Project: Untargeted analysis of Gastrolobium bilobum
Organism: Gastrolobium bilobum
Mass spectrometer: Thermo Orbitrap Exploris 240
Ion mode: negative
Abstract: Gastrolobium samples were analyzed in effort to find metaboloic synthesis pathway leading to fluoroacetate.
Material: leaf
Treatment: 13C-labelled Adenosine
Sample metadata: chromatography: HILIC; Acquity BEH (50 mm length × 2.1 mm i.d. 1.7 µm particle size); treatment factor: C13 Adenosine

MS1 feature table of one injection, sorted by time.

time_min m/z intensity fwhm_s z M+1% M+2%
1.17 360.998 1.1e5 3 - - -
1.17 302.045 1.1e5 4 - - -
1.17 200.056 6.7e4 3 - - -
1.17 332.959 6.3e4 2 - - -
1.17 311.050 2.7e5 3 - - -
1.17 388.992 1.9e5 3 - - -
1.17 229.000 1.2e5 7 - - -
1.17 487.132 9.9e4 2 - - -
1.17 410.974 8.5e4 3 - - -
1.17 280.916 7.6e4 5 - - -
1.17 162.986 5.2e4 2 - - -
1.17 340.097 5.2e4 2 - - -
1.17 342.987 4.3e5 3 1 16 -
1.17 391.136 3.3e5 2 - - -
1.17 408.055 7.4e4 4 - - -
1.17 291.084 1.5e5 2 - - -
1.17 332.074 1.1e5 2 - - -
1.17 246.072 6.7e4 3 - - -
1.17 377.120 5.4e4 1 - - -
1.18 392.139 6.8e4 2 - - -
1.18 325.114 2.4e5 3 - - -
1.18 488.917 6.9e4 2 - - -
1.18 132.868 5.2e5 2 - - -
1.18 339.093 3.3e5 4 - - -
1.18 227.055 1.0e5 3 - - -
1.18 347.098 9.2e4 3 - - -
1.18 304.029 5.6e4 6 - - -
1.19 268.055 8.7e4 6 - - -
1.19 245.077 7.1e4 3 - - -
1.19 147.066 2.1e5 4 - - -
1.19 88.004 9.2e4 3 - - -
1.19 307.083 8.8e4 2 - - -
1.19 308.074 1.8e5 2 1 23 -
1.19 227.061 8.1e4 1 - - -
1.19 323.023 5.2e4 6 - - -
1.19 136.052 5.1e4 3 - - -
1.19 192.929 1.6e5 1 - - -
1.20 185.022 6.0e4 1 - - -
1.20 315.085 5.1e4 1 - - -
1.20 342.104 3.7e5 2 - - -
1.20 272.026 1.5e5 6 - - -
1.20 253.998 9.6e4 3 - - -
1.20 194.989 6.2e4 3 - - -
1.20 212.041 5.6e4 4 - - -
1.20 217.058 1.4e5 3 - - -
1.20 190.039 8.8e4 3 - - -
1.21 68.996 7.7e4 9 - - -
1.21 278.041 6.7e4 2 - - -
1.21 254.029 6.2e4 1 - - -
1.21 162.940 6.5e4 4 - - -
1.21 186.898 1.6e5 5 - - -
1.21 253.031 1.6e5 8 - - -
1.21 240.902 1.1e5 4 - - -
1.21 356.123 7.2e4 2 - - -
1.21 466.193 6.1e4 1 - - -
1.21 236.830 5.8e4 2 - - -
1.21 236.901 5.2e4 2 - - -
1.21 221.046 5.1e4 1 - - -
1.21 452.214 5.7e5 2 1 25 -
1.21 435.224 3.6e5 2 1 29 -
1.21 307.083 6.4e4 4 - - -
1.21 275.052 5.9e4 1 - - -
1.21 263.920 5.0e4 1 - - -
1.22 243.899 4.6e5 4 - - -
1.22 189.932 1.3e5 7 - - -
1.22 168.887 9.8e4 5 - - -
1.22 425.195 8.6e4 2 - - -
1.22 99.009 6.4e5 4 - - -
1.22 84.009 3.0e5 2 - - -
1.22 212.885 2.0e5 5 - - -
1.22 68.002 1.2e5 1 - - -
1.22 227.058 8.0e4 2 - - -
1.22 201.027 7.5e4 2 - - -
1.22 502.120 5.6e4 1 - - -
1.22 314.052 9.3e4 3 - - -
1.22 485.130 8.8e4 1 - - -
1.22 245.895 1.7e5 4 - - -
1.23 268.005 6.5e4 1 - - -
1.23 226.909 6.1e4 4 - - -
1.23 385.099 5.7e4 3 - - -
1.23 264.022 5.6e4 2 - - -
1.23 210.867 5.4e4 5 - - -
1.23 245.030 4.9e4 4 - - -
1.23 207.919 2.7e5 7 - - -
1.23 122.025 1.3e5 2 - - -
1.23 213.883 1.1e5 4 - - -
1.23 239.904 1.0e5 2 - - -
1.23 192.911 7.1e4 2 - - -
1.23 163.929 6.1e4 6 - - -
1.23 188.895 5.8e4 3 - - -
1.23 175.981 5.5e4 4 - - -
1.23 378.104 5.1e4 2 - - -
1.23 141.868 1.6e5 6 - - -
1.23 444.172 1.3e5 2 - - -
1.23 124.984 1.1e5 4 - - -
1.23 195.906 7.2e4 4 - - -
1.23 408.823 5.0e4 4 - - -
1.23 197.963 4.9e4 4 - - -
1.23 478.157 3.7e5 2 1 27 -
1.23 461.166 2.2e5 2 - - -
1.23 361.114 6.8e4 3 - - -
1.24 451.138 8.0e4 2 - - -
1.24 325.151 6.0e4 2 - - -
1.24 171.947 5.9e4 5 - - -
1.24 408.151 5.2e4 2 - - -
1.24 281.051 1.8e5 3 - - -
1.24 265.877 6.7e4 1 - - -
1.24 165.023 7.0e4 5 - - -
1.24 164.058 6.5e4 3 - - -
1.24 489.198 5.2e4 2 - - -
1.25 185.866 2.2e5 6 - - -
1.25 155.874 1.8e5 8 - - -
1.25 506.188 1.1e5 2 - - -
1.25 349.867 9.4e4 6 - - -
1.25 335.891 6.7e4 5 - - -
1.25 153.900 6.6e4 4 - - -
1.25 159.879 6.6e4 5 - - -
1.25 144.943 6.0e4 7 - - -
1.25 190.035 5.8e4 4 - - -
1.25 224.909 2.2e5 5 - - -
1.25 215.880 8.8e4 4 - - -
1.25 182.985 8.2e4 1 - - -
1.25 325.184 5.6e4 10 - - -
1.25 188.949 5.5e4 3 - - -
1.25 311.135 5.2e4 2 - - -
1.25 91.000 3.2e5 2 - - -
1.25 450.198 1.1e5 3 - - -
1.25 180.900 1.8e5 5 - - -
1.25 252.075 7.0e4 2 - - -
1.25 159.887 6.5e4 7 - - -
1.25 271.921 5.0e4 2 - - -
1.26 189.077 2.0e5 2 - - -
1.26 258.916 1.5e5 6 - - -
1.26 102.949 1.3e5 17 - - -
1.26 182.897 6.3e4 4 - - -
1.26 326.830 6.0e4 4 - - -
1.26 323.135 5.7e4 3 - - -
1.26 197.852 5.5e4 4 - - -
1.26 353.849 5.1e4 4 - - -
1.26 191.855 4.1e5 10 - - -
1.26 170.871 1.5e5 4 - - -
1.26 172.868 1.1e5 3 - - -
1.26 199.887 9.5e4 4 - - -
1.26 388.136 6.5e4 3 - - -
1.26 376.812 5.5e4 3 - - -
1.26 340.837 9.5e4 4 - - -
1.26 68.996 8.9e4 3 - - -
1.26 191.932 5.9e4 4 - - -
1.26 157.037 5.0e4 2 - - -
1.26 197.890 3.0e5 4 - - -
1.26 437.127 1.7e5 3 - - -
1.26 250.043 1.5e5 2 - - -
1.26 311.169 6.8e4 2 - - -
1.26 136.910 6.4e4 5 - - -
1.26 307.856 5.5e4 5 - - -
1.26 180.813 5.5e4 3 - - -
1.27 179.038 1.4e5 3 - - -
1.27 143.865 9.2e4 5 - - -
1.27 194.924 7.6e4 6 - - -
1.27 338.859 5.9e4 5 - - -
1.27 359.111 2.2e5 2 - - -
1.27 294.062 7.6e4 2 - - -
1.27 157.872 1.2e5 6 - - -
1.27 195.855 5.5e4 4 - - -
1.27 369.140 4.4e5 3 1 19 -
1.27 161.082 1.1e5 3 - - -
1.27 336.094 5.3e4 2 - - -
1.27 345.987 6.9e4 2 - - -
1.27 161.885 5.4e4 4 - - -
1.28 119.026 1.1e5 1 - - -
1.28 361.109 6.9e4 2 - - -
1.28 73.029 5.6e4 1 - - -
1.28 388.841 5.4e4 5 - - -
1.28 284.036 3.8e5 2 - - -
1.28 441.161 2.9e5 1 1 23 -
1.28 361.089 9.7e4 2 - - -
1.28 142.066 7.2e4 1 - - -
1.28 80.002 6.6e4 1 - - -
1.28 103.004 5.1e5 1 - - -
1.28 187.059 6.3e4 1 - - -
1.29 316.739 6.8e4 5 - - -
1.29 410.052 1.9e5 2 - - -
1.29 465.144 6.3e4 2 - - -
1.29 257.947 1.8e5 3 - - -
1.29 427.182 1.0e5 1 - - -
1.29 217.947 5.4e4 3 - - -
1.29 119.026 2.8e5 3 - - -
1.29 283.042 1.1e5 2 - - -
1.29 364.874 6.5e4 2 - - -
1.29 436.073 6.2e4 2 - - -
1.30 350.073 3.4e5 2 1 20 -
1.30 362.875 1.9e5 4 - - -
1.30 214.918 1.4e5 3 - - -
1.30 444.172 1.0e5 2 - - -
1.30 284.932 9.9e4 3 - - -
1.30 310.947 7.8e4 2 - - -
1.30 273.002 7.7e4 2 - - -
1.30 172.954 6.4e4 3 - - -
1.30 261.942 6.0e4 2 - - -
1.30 218.944 5.8e4 3 - - -
1.30 311.924 5.1e4 3 - - -
1.30 257.028 1.9e5 2 - - -
1.30 291.036 1.5e5 2 - - -
1.30 216.915 1.2e5 2 - - -
1.30 224.803 9.2e4 5 - - -
1.30 226.801 6.1e4 7 - - -
1.30 326.921 5.0e4 1 - - -
1.30 216.944 6.2e5 3 - - -
1.30 233.936 2.0e5 4 - - -
1.30 269.911 1.3e5 2 - - -
1.30 185.007 7.5e4 3 - - -
1.30 296.930 6.5e4 2 - - -
1.30 479.160 5.5e4 1 - - -
1.30 451.138 5.3e4 1 - - -
1.30 245.947 5.3e4 3 - - -
1.30 288.965 2.8e5 2 1 15 -
1.30 73.029 2.7e5 2 - - -
1.30 242.892 2.0e5 3 - - -
1.30 201.997 1.4e5 4 - - -
1.30 519.172 1.0e5 2 - - -
1.30 450.198 1.0e5 1 - - -
1.30 533.188 8.8e4 1 - - -
1.30 433.208 8.6e4 3 - - -
1.30 178.815 7.0e4 3 - - -
1.30 308.063 6.6e4 3 - - -
1.30 271.908 5.2e4 3 - - -
1.31 208.912 1.5e5 3 - - -
1.31 235.919 8.6e4 3 - - -
1.31 388.890 7.3e4 2 - - -
1.31 104.007 6.9e4 4 - - -
1.31 288.929 5.1e4 3 - - -
1.31 206.915 4.9e5 3 - - -
1.31 297.046 4.4e5 3 - - -
1.31 478.157 2.4e5 1 - - -
1.31 461.166 1.7e5 1 1 26 -
1.31 199.942 1.3e5 3 - - -
1.31 231.012 1.1e5 2 - - -
1.31 241.884 9.4e4 2 - - -
1.31 68.996 8.7e4 2 - - -
1.31 236.830 4.9e4 3 - - -
1.31 301.015 3.8e5 2 1 10 -
1.31 244.889 1.2e5 3 - - -
1.31 243.881 9.4e4 2 - - -
1.31 279.858 8.0e4 2 - - -
1.31 227.054 7.5e4 2 - - -
1.31 363.156 6.1e4 1 - - -
1.31 295.031 3.1e5 4 1 13 -
1.31 299.866 9.2e4 1 - - -
1.31 277.861 6.8e4 2 - - -
1.31 274.950 5.2e4 2 - - -
1.32 89.024 5.4e5 8 - - -
1.32 189.004 3.9e5 2 - - -
1.32 261.892 1.8e5 2 - - -
1.32 263.889 1.2e5 2 - - -
1.32 297.869 8.2e4 2 - - -
1.32 434.109 7.9e4 1 - - -
1.32 197.808 6.8e4 4 - - -
1.32 142.066 6.7e4 1 - - -
1.32 343.009 5.1e4 4 - - -
1.32 291.135 5.1e5 1 1 16 -
1.32 255.822 3.5e5 2 - - -
1.32 59.014 2.1e5 3 - - -
1.32 259.816 1.3e5 1 - - -
1.32 195.811 7.2e4 2 - - -
1.32 298.050 6.2e4 2 - - -
1.32 186.056 5.8e5 1 - - -
1.32 257.819 3.1e5 2 - - -
1.32 159.030 2.9e5 2 - - -
1.32 205.994 1.3e5 3 - - -
1.32 366.857 9.2e4 4 - - -
1.32 283.031 8.8e4 2 - - -
1.32 547.203 6.7e4 1 - - -
1.32 227.869 5.9e4 1 - - -
1.32 164.836 4.6e5 8 - - -
1.32 136.863 4.3e5 7 - - -
1.32 224.005 3.5e5 3 - - -
1.32 161.009 1.9e5 3 - - -
1.32 138.860 9.3e4 4 - - -
1.32 192.900 6.7e4 3 - - -
1.32 172.831 5.3e4 3 - - -
1.33 158.847 9.2e4 6 - - -
1.33 275.002 5.7e4 3 - - -
1.33 475.182 6.1e5 2 1 21 -
1.33 189.077 1.8e5 3 - - -
1.33 341.836 9.6e4 8 - - -
1.33 297.119 7.9e4 2 - - -
1.33 170.833 7.4e4 3 - - -
1.33 490.156 5.9e4 1 - - -
1.33 242.015 5.8e5 3 1 7 -
1.33 492.172 4.0e5 1 1 26 -
1.33 339.838 2.7e5 5 - - -
1.33 314.109 1.0e5 2 - - -
1.33 68.014 9.3e4 2 - - -
1.33 68.996 8.6e4 1 - - -
1.33 427.161 1.8e5 1 - - -
1.33 68.002 1.2e5 1 - - -
1.33 190.859 6.9e4 1 - - -
1.33 166.833 6.3e4 6 - - -
1.33 80.002 5.7e4 4 - - -
1.33 337.844 5.4e4 2 - - -
1.34 93.008 5.0e5 8 - - -
1.34 214.996 2.1e5 3 - - -
1.34 269.053 1.3e5 1 - - -
1.34 252.920 6.5e4 2 - - -
1.34 226.012 4.9e4 2 - - -
1.34 334.102 9.3e4 3 - - -
1.34 464.141 5.4e5 2 1 20 -
1.34 293.013 2.2e5 4 - - -
1.34 68.996 9.1e4 1 - - -
1.34 447.151 5.0e5 1 1 25 -
1.34 245.984 1.8e5 4 - - -
1.34 437.122 1.7e5 1 1 30 27
1.34 515.138 7.2e4 1 - - -
1.35 250.922 2.7e5 2 - - -
1.35 386.841 1.9e5 3 1 21 -
1.35 215.019 5.2e4 2 - - -
1.35 288.925 5.2e4 1 - - -
1.35 82.972 5.1e4 11 - - -
1.35 248.925 3.1e5 2 - - -
1.35 197.890 2.3e5 4 - - -
1.35 224.909 1.4e5 3 - - -
1.35 340.837 1.2e5 3 - - -
1.35 337.960 9.9e4 2 - - -
1.35 216.993 8.3e4 3 - - -
1.35 297.960 6.8e4 1 - - -
1.35 303.060 1.6e5 1 - - -
1.35 402.984 6.2e4 1 - - -
1.35 313.947 5.9e4 2 - - -
1.35 250.952 5.1e4 2 - - -
1.35 255.037 1.1e5 2 - - -
1.35 152.023 1.0e5 2 - - -
1.35 298.957 8.2e4 2 - - -
1.35 348.859 7.1e4 5 - - -
1.35 267.848 6.0e4 7 - - -
1.35 279.954 5.0e4 2 - - -
1.36 276.899 1.4e5 1 - - -
1.36 286.928 1.4e5 2 - - -
1.36 265.851 7.2e4 5 - - -
1.36 364.944 7.2e4 2 - - -
1.36 479.120 6.0e4 1 - - -
1.36 326.830 5.4e4 3 - - -
1.36 341.085 5.0e5 2 1 14 10
1.36 170.871 1.9e5 3 - - -
1.36 315.016 1.9e5 2 - - -
1.36 132.992 1.9e5 19 - - -
1.36 497.167 9.8e4 2 - - -
1.36 317.830 5.0e4 4 - - -
1.36 296.956 6.0e5 2 - - -
1.36 442.887 6.5e4 2 - - -
1.36 126.881 5.0e4 4 - - -
1.36 182.984 8.8e4 1 - - -
1.36 199.887 7.7e4 4 - - -
1.36 309.070 6.2e4 1 - - -
1.36 338.859 6.1e4 4 - - -
1.36 188.888 5.7e4 9 - - -
1.36 266.919 5.4e4 1 - - -
1.37 248.080 2.4e5 2 2 28 -
1.37 172.868 1.5e5 3 - - -
1.37 249.929 1.0e5 1 - - -
1.37 283.009 5.0e4 1 - - -
1.37 279.036 6.3e5 2 1 13 -
1.37 232.939 1.7e5 1 - - -
1.37 349.867 1.5e5 8 - - -
1.37 212.881 1.2e5 1 - - -
1.37 267.035 1.1e5 1 - - -
1.37 222.910 8.8e4 1 - - -
1.37 271.005 2.3e5 2 - - -
1.37 261.025 1.3e5 2 - - -
1.37 186.934 7.1e4 4 - - -
1.37 272.033 5.5e4 2 - - -
1.37 221.030 4.9e4 4 - - -
1.37 240.998 1.3e5 3 - - -
1.37 465.154 9.9e4 1 - - -
1.37 286.105 8.4e4 1 - - -
1.37 277.937 6.0e4 1 - - -
1.38 210.041 1.2e5 1 - - -
1.38 441.198 1.1e5 2 - - -
1.38 241.072 6.8e4 1 - - -
1.38 277.877 6.7e4 5 - - -
1.38 90.019 6.5e4 1 - - -
1.38 244.119 5.5e4 1 - - -
1.38 187.889 5.2e4 12 - - -
1.38 317.085 5.8e4 2 - - -
1.38 174.926 5.3e4 2 - - -
1.38 257.914 9.0e4 2 - - -
1.38 215.937 5.8e4 1 - - -
1.38 147.947 5.1e4 1 - - -
1.38 158.034 4.7e5 2 - - -
1.38 285.909 3.3e5 2 - - -
1.38 227.894 8.9e4 1 - - -
1.38 331.933 8.2e4 4 - - -
1.38 145.931 8.1e4 2 - - -
1.39 173.926 5.8e5 2 - - -
1.39 97.004 2.8e5 2 - - -
1.39 68.996 1.1e5 3 - - -
1.39 369.000 7.6e4 2 - - -
1.39 162.893 5.7e4 5 - - -
1.39 158.939 5.6e4 2 - - -
1.39 114.031 6.3e5 1 - - -
1.39 129.936 2.7e5 2 - - -
